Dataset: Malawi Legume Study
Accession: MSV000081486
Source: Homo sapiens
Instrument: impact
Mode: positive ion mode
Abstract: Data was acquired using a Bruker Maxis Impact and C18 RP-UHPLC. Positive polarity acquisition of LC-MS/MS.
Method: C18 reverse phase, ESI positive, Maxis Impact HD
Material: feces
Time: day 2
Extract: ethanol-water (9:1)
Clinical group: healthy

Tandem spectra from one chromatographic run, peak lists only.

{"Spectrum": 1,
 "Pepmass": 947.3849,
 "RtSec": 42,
 "ions": [
  {"mz": 126.057, "intensity": 0.23},
  {"mz": 138.057, "intensity": 0.18},
  {"mz": 200.143, "intensity": 0.10},
  {"mz": 204.088, "intensity": 1.00},
  {"mz": 205.093, "intensity": 0.08},
  {"mz": 366.140, "intensity": 0.10},
  {"mz": 407.164, "intensity": 0.12},
  {"mz": 431.207, "intensity": 0.10},
  {"mz": 645.486, "intensity": 0.08},
  {"mz": 657.726, "intensity": 0.08},
  {"mz": 701.020, "intensity": 0.08},
  {"mz": 784.402, "intensity": 0.08},
  {"mz": 784.642, "intensity": 0.08},
  {"mz": 842.307, "intensity": 0.08}
]}

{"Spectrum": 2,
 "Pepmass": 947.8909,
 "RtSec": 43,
 "ions": [
  {"mz": 126.057, "intensity": 0.10},
  {"mz": 138.054, "intensity": 0.27},
  {"mz": 168.066, "intensity": 0.22},
  {"mz": 186.069, "intensity": 0.11},
  {"mz": 195.092, "intensity": 0.09},
  {"mz": 204.085, "intensity": 1.00},
  {"mz": 205.093, "intensity": 0.27},
  {"mz": 366.147, "intensity": 0.21},
  {"mz": 391.451, "intensity": 0.09},
  {"mz": 395.195, "intensity": 0.11},
  {"mz": 455.380, "intensity": 0.09},
  {"mz": 729.053, "intensity": 0.11},
  {"mz": 748.017, "intensity": 0.09},
  {"mz": 826.291, "intensity": 0.09}
]}

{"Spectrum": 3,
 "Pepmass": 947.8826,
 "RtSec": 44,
 "ions": [
  {"mz": 126.058, "intensity": 0.18},
  {"mz": 168.065, "intensity": 0.10},
  {"mz": 204.088, "intensity": 1.00},
  {"mz": 205.093, "intensity": 0.19},
  {"mz": 279.126, "intensity": 0.07},
  {"mz": 352.125, "intensity": 0.07},
  {"mz": 427.044, "intensity": 0.08},
  {"mz": 533.263, "intensity": 0.07},
  {"mz": 600.467, "intensity": 0.07},
  {"mz": 711.495, "intensity": 0.08},
  {"mz": 765.611, "intensity": 0.08},
  {"mz": 891.000, "intensity": 0.07},
  {"mz": 944.500, "intensity": 0.08},
  {"mz": 945.223, "intensity": 0.07}
]}

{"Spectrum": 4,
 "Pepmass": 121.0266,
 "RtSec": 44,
 "ions": [
  {"mz": 105.067, "intensity": 0.62},
  {"mz": 121.030, "intensity": 1.00}
]}

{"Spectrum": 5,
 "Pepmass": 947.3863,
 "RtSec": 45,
 "ions": [
  {"mz": 126.053, "intensity": 0.10},
  {"mz": 127.062, "intensity": 0.06},
  {"mz": 138.057, "intensity": 0.22},
  {"mz": 168.075, "intensity": 0.15},
  {"mz": 186.078, "intensity": 0.16},
  {"mz": 187.080, "intensity": 0.07},
  {"mz": 204.087, "intensity": 1.00},
  {"mz": 206.089, "intensity": 0.09},
  {"mz": 366.152, "intensity": 0.09},
  {"mz": 486.161, "intensity": 0.06},
  {"mz": 513.044, "intensity": 0.06},
  {"mz": 514.051, "intensity": 0.07},
  {"mz": 684.564, "intensity": 0.07},
  {"mz": 776.607, "intensity": 0.06}
]}

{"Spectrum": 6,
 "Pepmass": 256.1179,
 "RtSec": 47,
 "ions": [
  {"mz": 85.029, "intensity": 0.06},
  {"mz": 90.058, "intensity": 0.06},
  {"mz": 107.088, "intensity": 0.09},
  {"mz": 119.085, "intensity": 0.06},
  {"mz": 126.095, "intensity": 0.08},
  {"mz": 144.880, "intensity": 0.09},
  {"mz": 160.087, "intensity": 0.07},
  {"mz": 170.027, "intensity": 0.06},
  {"mz": 175.084, "intensity": 0.06},
  {"mz": 195.921, "intensity": 0.09},
  {"mz": 237.967, "intensity": 0.06},
  {"mz": 238.099, "intensity": 0.07},
  {"mz": 239.159, "intensity": 0.08},
  {"mz": 256.115, "intensity": 1.00}
]}

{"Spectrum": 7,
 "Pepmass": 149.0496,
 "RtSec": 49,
 "ions": [
  {"mz": 84.044, "intensity": 0.40},
  {"mz": 102.971, "intensity": 0.34},
  {"mz": 105.034, "intensity": 1.00},
  {"mz": 105.962, "intensity": 0.27},
  {"mz": 126.075, "intensity": 0.36},
  {"mz": 126.998, "intensity": 0.30},
  {"mz": 130.052, "intensity": 0.40},
  {"mz": 130.092, "intensity": 0.23},
  {"mz": 130.983, "intensity": 0.34},
  {"mz": 131.035, "intensity": 0.23},
  {"mz": 131.091, "intensity": 0.22}
]}

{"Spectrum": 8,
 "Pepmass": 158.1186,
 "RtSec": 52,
 "ions": [
  {"mz": 86.061, "intensity": 0.08},
  {"mz": 87.070, "intensity": 0.05},
  {"mz": 98.078, "intensity": 0.03},
  {"mz": 98.099, "intensity": 0.07},
  {"mz": 106.989, "intensity": 0.08},
  {"mz": 112.075, "intensity": 0.22},
  {"mz": 125.003, "intensity": 0.24},
  {"mz": 127.005, "intensity": 0.03},
  {"mz": 131.013, "intensity": 0.04},
  {"mz": 140.073, "intensity": 0.10},
  {"mz": 140.106, "intensity": 0.08},
  {"mz": 147.961, "intensity": 0.03},
  {"mz": 153.956, "intensity": 0.07},
  {"mz": 158.116, "intensity": 1.00}
]}

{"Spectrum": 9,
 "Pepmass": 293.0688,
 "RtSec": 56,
 "ions": [
  {"mz": 115.025, "intensity": 0.06},
  {"mz": 119.049, "intensity": 0.06},
  {"mz": 120.078, "intensity": 0.06},
  {"mz": 121.064, "intensity": 0.10},
  {"mz": 123.043, "intensity": 0.05},
  {"mz": 124.028, "intensity": 0.07},
  {"mz": 129.026, "intensity": 0.08},
  {"mz": 138.025, "intensity": 0.14},
  {"mz": 165.055, "intensity": 0.09},
  {"mz": 189.053, "intensity": 0.07},
  {"mz": 193.017, "intensity": 0.17},
  {"mz": 202.042, "intensity": 1.00},
  {"mz": 211.028, "intensity": 0.08},
  {"mz": 243.044, "intensity": 0.12}
]}

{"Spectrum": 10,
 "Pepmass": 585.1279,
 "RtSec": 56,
 "ions": [
  {"mz": 193.020, "intensity": 0.18},
  {"mz": 211.030, "intensity": 0.54},
  {"mz": 221.013, "intensity": 0.10},
  {"mz": 239.025, "intensity": 0.43},
  {"mz": 275.040, "intensity": 0.12},
  {"mz": 312.048, "intensity": 0.21},
  {"mz": 321.045, "intensity": 0.10},
  {"mz": 357.066, "intensity": 0.17},
  {"mz": 385.067, "intensity": 0.14},
  {"mz": 403.005, "intensity": 0.10},
  {"mz": 403.072, "intensity": 1.00},
  {"mz": 404.073, "intensity": 0.12},
  {"mz": 418.084, "intensity": 0.12},
  {"mz": 421.079, "intensity": 0.38}
]}

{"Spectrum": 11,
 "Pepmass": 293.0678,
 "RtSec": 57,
 "ions": [
  {"mz": 121.064, "intensity": 0.14},
  {"mz": 123.046, "intensity": 0.13},
  {"mz": 129.022, "intensity": 0.27},
  {"mz": 138.026, "intensity": 0.48},
  {"mz": 147.037, "intensity": 0.14},
  {"mz": 165.054, "intensity": 0.11},
  {"mz": 166.047, "intensity": 0.10},
  {"mz": 193.016, "intensity": 0.22},
  {"mz": 202.039, "intensity": 1.00},
  {"mz": 203.048, "intensity": 0.21},
  {"mz": 211.029, "intensity": 0.25},
  {"mz": 225.039, "intensity": 0.13},
  {"mz": 243.047, "intensity": 0.19},
  {"mz": 257.033, "intensity": 0.14}
]}

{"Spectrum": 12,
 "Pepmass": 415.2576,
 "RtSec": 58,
 "ions": [
  {"mz": 132.080, "intensity": 0.03},
  {"mz": 146.043, "intensity": 0.03},
  {"mz": 171.150, "intensity": 0.10},
  {"mz": 193.024, "intensity": 0.03},
  {"mz": 199.142, "intensity": 0.12},
  {"mz": 203.106, "intensity": 0.03},
  {"mz": 208.987, "intensity": 0.03},
  {"mz": 217.119, "intensity": 1.00},
  {"mz": 218.124, "intensity": 0.05},
  {"mz": 297.203, "intensity": 0.05},
  {"mz": 311.134, "intensity": 0.04},
  {"mz": 325.020, "intensity": 0.04},
  {"mz": 367.158, "intensity": 0.03},
  {"mz": 415.260, "intensity": 0.06}
]}

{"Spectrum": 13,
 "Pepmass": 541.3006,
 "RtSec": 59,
 "ions": [
  {"mz": 119.081, "intensity": 0.08},
  {"mz": 169.135, "intensity": 0.26},
  {"mz": 197.132, "intensity": 0.24},
  {"mz": 205.102, "intensity": 0.07},
  {"mz": 226.122, "intensity": 0.08},
  {"mz": 227.105, "intensity": 0.08},
  {"mz": 230.116, "intensity": 0.15},
  {"mz": 232.118, "intensity": 0.07},
  {"mz": 280.167, "intensity": 0.09},
  {"mz": 340.983, "intensity": 0.07},
  {"mz": 347.089, "intensity": 0.06},
  {"mz": 398.243, "intensity": 0.09},
  {"mz": 426.237, "intensity": 0.28},
  {"mz": 541.302, "intensity": 1.00}
]}

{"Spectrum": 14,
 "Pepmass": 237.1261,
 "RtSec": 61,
 "ions": [
  {"mz": 87.073, "intensity": 0.03},
  {"mz": 88.073, "intensity": 0.04},
  {"mz": 103.054, "intensity": 0.03},
  {"mz": 119.073, "intensity": 0.17},
  {"mz": 120.082, "intensity": 0.34},
  {"mz": 149.044, "intensity": 0.03},
  {"mz": 166.088, "intensity": 0.67},
  {"mz": 167.092, "intensity": 0.10},
  {"mz": 172.109, "intensity": 0.05},
  {"mz": 189.001, "intensity": 0.02},
  {"mz": 190.123, "intensity": 1.00},
  {"mz": 191.126, "intensity": 0.15},
  {"mz": 207.025, "intensity": 0.02},
  {"mz": 237.128, "intensity": 0.27}
]}

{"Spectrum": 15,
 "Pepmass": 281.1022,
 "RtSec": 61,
 "ions": [
  {"mz": 84.044, "intensity": 0.07},
  {"mz": 102.052, "intensity": 0.08},
  {"mz": 119.036, "intensity": 0.06},
  {"mz": 120.068, "intensity": 0.12},
  {"mz": 133.031, "intensity": 0.08},
  {"mz": 136.063, "intensity": 1.00},
  {"mz": 147.086, "intensity": 0.07},
  {"mz": 150.062, "intensity": 0.14},
  {"mz": 152.053, "intensity": 0.08},
  {"mz": 162.044, "intensity": 0.87},
  {"mz": 250.018, "intensity": 0.07},
  {"mz": 265.077, "intensity": 0.07},
  {"mz": 279.102, "intensity": 0.08},
  {"mz": 281.103, "intensity": 0.49}
]}

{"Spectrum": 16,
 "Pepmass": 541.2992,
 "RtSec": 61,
 "ions": [
  {"mz": 119.087, "intensity": 0.05},
  {"mz": 169.134, "intensity": 0.38},
  {"mz": 197.127, "intensity": 0.22},
  {"mz": 204.091, "intensity": 0.05},
  {"mz": 212.100, "intensity": 0.05},
  {"mz": 227.102, "intensity": 0.11},
  {"mz": 230.115, "intensity": 0.09},
  {"mz": 280.172, "intensity": 0.06},
  {"mz": 298.175, "intensity": 0.15},
  {"mz": 299.180, "intensity": 0.05},
  {"mz": 382.197, "intensity": 0.06},
  {"mz": 398.238, "intensity": 0.10},
  {"mz": 426.236, "intensity": 0.18},
  {"mz": 541.299, "intensity": 1.00}
]}

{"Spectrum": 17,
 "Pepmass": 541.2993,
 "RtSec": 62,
 "ions": [
  {"mz": 186.088, "intensity": 0.10},
  {"mz": 188.073, "intensity": 0.08},
  {"mz": 197.130, "intensity": 0.17},
  {"mz": 226.121, "intensity": 0.11},
  {"mz": 228.916, "intensity": 0.10},
  {"mz": 230.116, "intensity": 0.15},
  {"mz": 244.128, "intensity": 0.07},
  {"mz": 280.175, "intensity": 0.07},
  {"mz": 297.195, "intensity": 0.08},
  {"mz": 298.181, "intensity": 0.12},
  {"mz": 345.172, "intensity": 0.09},
  {"mz": 408.212, "intensity": 0.09},
  {"mz": 426.240, "intensity": 0.25},
  {"mz": 541.299, "intensity": 1.00}
]}

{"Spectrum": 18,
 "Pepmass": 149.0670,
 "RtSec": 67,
 "ions": [
  {"mz": 104.012, "intensity": 0.61},
  {"mz": 105.032, "intensity": 0.94},
  {"mz": 124.988, "intensity": 0.47},
  {"mz": 132.006, "intensity": 1.00},
  {"mz": 138.984, "intensity": 0.67}
]}

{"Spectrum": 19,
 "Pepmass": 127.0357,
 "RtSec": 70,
 "ions": [
  {"mz": 80.945, "intensity": 0.27},
  {"mz": 81.031, "intensity": 0.33},
  {"mz": 84.960, "intensity": 1.00},
  {"mz": 102.973, "intensity": 0.20},
  {"mz": 108.042, "intensity": 0.20},
  {"mz": 109.033, "intensity": 0.54},
  {"mz": 120.968, "intensity": 0.17}
]}

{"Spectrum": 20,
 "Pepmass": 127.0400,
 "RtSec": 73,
 "ions": [
  {"mz": 84.960, "intensity": 0.23},
  {"mz": 102.971, "intensity": 0.12},
  {"mz": 109.023, "intensity": 0.08},
  {"mz": 127.039, "intensity": 1.00}
]}

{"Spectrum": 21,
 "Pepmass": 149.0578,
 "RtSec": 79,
 "ions": [
  {"mz": 105.031, "intensity": 0.07},
  {"mz": 116.075, "intensity": 0.06},
  {"mz": 121.027, "intensity": 0.12},
  {"mz": 130.013, "intensity": 0.06},
  {"mz": 130.089, "intensity": 0.11},
  {"mz": 132.003, "intensity": 0.10},
  {"mz": 149.060, "intensity": 1.00}
]}

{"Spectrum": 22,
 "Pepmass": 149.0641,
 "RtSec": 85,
 "ions": [
  {"mz": 78.047, "intensity": 0.08},
  {"mz": 95.048, "intensity": 0.05},
  {"mz": 97.027, "intensity": 0.06},
  {"mz": 97.990, "intensity": 0.04},
  {"mz": 105.033, "intensity": 0.17},
  {"mz": 122.022, "intensity": 0.06},
  {"mz": 124.033, "intensity": 0.06},
  {"mz": 131.995, "intensity": 0.10},
  {"mz": 134.004, "intensity": 0.07},
  {"mz": 135.103, "intensity": 0.08},
  {"mz": 149.060, "intensity": 1.00}
]}

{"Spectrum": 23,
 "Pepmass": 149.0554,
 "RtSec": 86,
 "ions": [
  {"mz": 84.042, "intensity": 0.27},
  {"mz": 102.054, "intensity": 0.21},
  {"mz": 105.032, "intensity": 1.00},
  {"mz": 106.040, "intensity": 0.20},
  {"mz": 118.008, "intensity": 0.26},
  {"mz": 131.010, "intensity": 0.23}
]}

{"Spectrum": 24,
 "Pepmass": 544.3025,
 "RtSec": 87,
 "ions": [
  {"mz": 127.086, "intensity": 0.11},
  {"mz": 167.050, "intensity": 0.10},
  {"mz": 171.150, "intensity": 0.13},
  {"mz": 199.145, "intensity": 0.20},
  {"mz": 245.117, "intensity": 1.00},
  {"mz": 265.079, "intensity": 0.17},
  {"mz": 300.189, "intensity": 0.12},
  {"mz": 337.110, "intensity": 0.12},
  {"mz": 346.164, "intensity": 0.24},
  {"mz": 347.162, "intensity": 0.11},
  {"mz": 402.099, "intensity": 0.10},
  {"mz": 447.773, "intensity": 0.11},
  {"mz": 460.153, "intensity": 0.10},
  {"mz": 544.295, "intensity": 0.72}
]}

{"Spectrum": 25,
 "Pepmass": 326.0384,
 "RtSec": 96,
 "ions": [
  {"mz": 190.037, "intensity": 0.09},
  {"mz": 194.989, "intensity": 0.07},
  {"mz": 202.030, "intensity": 0.13},
  {"mz": 232.029, "intensity": 0.10},
  {"mz": 233.042, "intensity": 0.20},
  {"mz": 246.037, "intensity": 0.11},
  {"mz": 260.026, "intensity": 0.10},
  {"mz": 272.996, "intensity": 0.14},
  {"mz": 279.025, "intensity": 0.10},
  {"mz": 279.999, "intensity": 0.21},
  {"mz": 283.126, "intensity": 0.08},
  {"mz": 295.012, "intensity": 0.07},
  {"mz": 308.023, "intensity": 0.16},
  {"mz": 326.042, "intensity": 1.00}
]}

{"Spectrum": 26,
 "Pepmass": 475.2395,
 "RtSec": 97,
 "ions": [
  {"mz": 168.061, "intensity": 0.10},
  {"mz": 191.187, "intensity": 0.07},
  {"mz": 203.104, "intensity": 0.14},
  {"mz": 245.150, "intensity": 1.00},
  {"mz": 246.155, "intensity": 0.09},
  {"mz": 268.041, "intensity": 0.06},
  {"mz": 286.998, "intensity": 0.07},
  {"mz": 341.968, "intensity": 0.06},
  {"mz": 383.963, "intensity": 0.07},
  {"mz": 388.894, "intensity": 0.07},
  {"mz": 409.181, "intensity": 0.08},
  {"mz": 412.811, "intensity": 0.07},
  {"mz": 413.253, "intensity": 0.07},
  {"mz": 475.244, "intensity": 0.18}
]}

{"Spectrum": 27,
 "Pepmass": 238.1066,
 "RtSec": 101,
 "ions": [
  {"mz": 86.094, "intensity": 0.06},
  {"mz": 96.046, "intensity": 0.07},
  {"mz": 124.091, "intensity": 0.07},
  {"mz": 125.033, "intensity": 0.07},
  {"mz": 140.989, "intensity": 0.05},
  {"mz": 166.118, "intensity": 0.06},
  {"mz": 175.024, "intensity": 0.06},
  {"mz": 180.045, "intensity": 0.07},
  {"mz": 181.055, "intensity": 0.08},
  {"mz": 207.003, "intensity": 0.07},
  {"mz": 208.938, "intensity": 0.08},
  {"mz": 218.121, "intensity": 0.10},
  {"mz": 221.095, "intensity": 0.14},
  {"mz": 238.106, "intensity": 1.00}
]}

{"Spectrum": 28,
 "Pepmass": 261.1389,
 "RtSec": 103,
 "ions": [
  {"mz": 84.043, "intensity": 0.14},
  {"mz": 86.096, "intensity": 0.27},
  {"mz": 87.103, "intensity": 0.13},
  {"mz": 90.031, "intensity": 0.08},
  {"mz": 102.028, "intensity": 0.08},
  {"mz": 130.051, "intensity": 0.11},
  {"mz": 132.102, "intensity": 1.00},
  {"mz": 138.986, "intensity": 0.08},
  {"mz": 169.083, "intensity": 0.10},
  {"mz": 198.122, "intensity": 0.12},
  {"mz": 199.116, "intensity": 0.12},
  {"mz": 243.134, "intensity": 0.11},
  {"mz": 244.121, "intensity": 0.24},
  {"mz": 245.124, "intensity": 0.22}
]}

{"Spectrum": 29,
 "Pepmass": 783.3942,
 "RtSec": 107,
 "ions": [
  {"mz": 171.115, "intensity": 0.10},
  {"mz": 203.104, "intensity": 0.31},
  {"mz": 204.114, "intensity": 0.19},
  {"mz": 296.160, "intensity": 0.17},
  {"mz": 369.177, "intensity": 0.12},
  {"mz": 387.187, "intensity": 0.10},
  {"mz": 387.205, "intensity": 0.12},
  {"mz": 388.186, "intensity": 0.26},
  {"mz": 397.216, "intensity": 0.12},
  {"mz": 451.270, "intensity": 0.10},
  {"mz": 585.295, "intensity": 0.11},
  {"mz": 682.354, "intensity": 0.21},
  {"mz": 683.356, "intensity": 0.11},
  {"mz": 783.388, "intensity": 1.00}
]}

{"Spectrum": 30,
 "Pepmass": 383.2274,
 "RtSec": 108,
 "ions": [
  {"mz": 124.075, "intensity": 0.09},
  {"mz": 139.062, "intensity": 0.15},
  {"mz": 141.110, "intensity": 0.19},
  {"mz": 171.075, "intensity": 0.09},
  {"mz": 173.091, "intensity": 0.11},
  {"mz": 215.140, "intensity": 1.00},
  {"mz": 216.090, "intensity": 0.09},
  {"mz": 239.111, "intensity": 0.14},
  {"mz": 288.882, "intensity": 0.12},
  {"mz": 338.152, "intensity": 0.09},
  {"mz": 339.067, "intensity": 0.15},
  {"mz": 350.657, "intensity": 0.12},
  {"mz": 378.834, "intensity": 0.15},
  {"mz": 383.232, "intensity": 0.42}
]}
